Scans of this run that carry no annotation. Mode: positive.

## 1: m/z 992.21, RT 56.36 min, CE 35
intense (>25%):
955.5598	947.8481	910.2084	864.9075	862.5791	850.5193	848.6128	546.1354
moderate (5-25%):
677.4799	575.3038	404.2348

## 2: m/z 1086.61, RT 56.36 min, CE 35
intense (>25%):
1058.4253	998.4178	969.5490	786.0508	567.3325
moderate (5-25%):
1069.7737

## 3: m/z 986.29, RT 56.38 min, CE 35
intense (>25%):
958.9354	956.1881	941.2653	930.0179	918.0721	896.9313	868.1942	859.3081	754.2106	576.3014	527.8166
moderate (5-25%):
967.8916	966.1970	947.4270	942.1259	905.7548	900.5033	899.1195	880.7554	870.9785	850.5547	847.8478	846.9453	742.6191	740.6206	731.6028	688.7548	647.3669	607.4087	548.4133	544.2896	387.9364
faint (<5%):
965.5635	961.3882	949.8328	725.4255

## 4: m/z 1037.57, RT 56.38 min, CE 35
intense (>25%):
844.3237
moderate (5-25%):
1000.7625	742.7775	741.5361

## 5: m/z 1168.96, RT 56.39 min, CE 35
intense (>25%):
1138.6534	1084.2496	853.8951	834.5603
moderate (5-25%):
1082.3972	1000.3185	954.1134	866.1256	851.8239	800.5147	710.9691	613.0533	500.0261
faint (<5%):
1113.6935	640.1396

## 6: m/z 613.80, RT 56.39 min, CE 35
intense (>25%):
596.0584	594.9088	291.0807	279.9250
moderate (5-25%):
597.4281	567.9174	553.3610	547.4390	512.2941	493.3773	481.1517	435.3251	433.5025	427.4940	425.3038	409.8842

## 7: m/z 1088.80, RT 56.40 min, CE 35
intense (>25%):
1077.3347	1069.8838	1061.3401	1052.1053	1019.0981	963.0674	961.9373	953.5690	892.0116	840.5272	670.2137	516.3654
moderate (5-25%):
958.0664	582.4659

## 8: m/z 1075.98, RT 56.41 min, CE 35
intense (>25%):
1056.6986	1054.7458	1036.5862	1005.7977	1003.2961	935.5262	792.1151	742.2979	739.4669	620.6053
moderate (5-25%):
1064.6335	1055.3733	1041.9993	1037.5781	1031.5188	998.0739	941.1737	924.8168	921.4930	915.4681	886.8147	880.8424	846.0604	832.9868	796.8213	779.2123	725.4358	696.5161	659.1115	624.2097	334.8091
faint (<5%):
690.6500

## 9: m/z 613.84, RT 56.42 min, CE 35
intense (>25%):
595.2724	567.1106	434.4107	433.2118	417.8357
moderate (5-25%):
583.9078

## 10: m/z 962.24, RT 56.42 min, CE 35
intense (>25%):
859.5203	380.0236
moderate (5-25%):
373.5164	294.9477

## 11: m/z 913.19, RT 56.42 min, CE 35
intense (>25%):
819.1080
moderate (5-25%):
864.6391	767.6039	613.2906

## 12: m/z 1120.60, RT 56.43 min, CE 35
intense (>25%):
1091.7327	1006.5645	989.7223	889.9410	813.8495	758.2694	711.2646	655.1582	438.3367

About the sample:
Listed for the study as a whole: food metagenome, blank sample
Instrument: LTQ-FT (Thermo Fisher Scientific)
Sample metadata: organism: food metagenome; food: Liquid milk
Title: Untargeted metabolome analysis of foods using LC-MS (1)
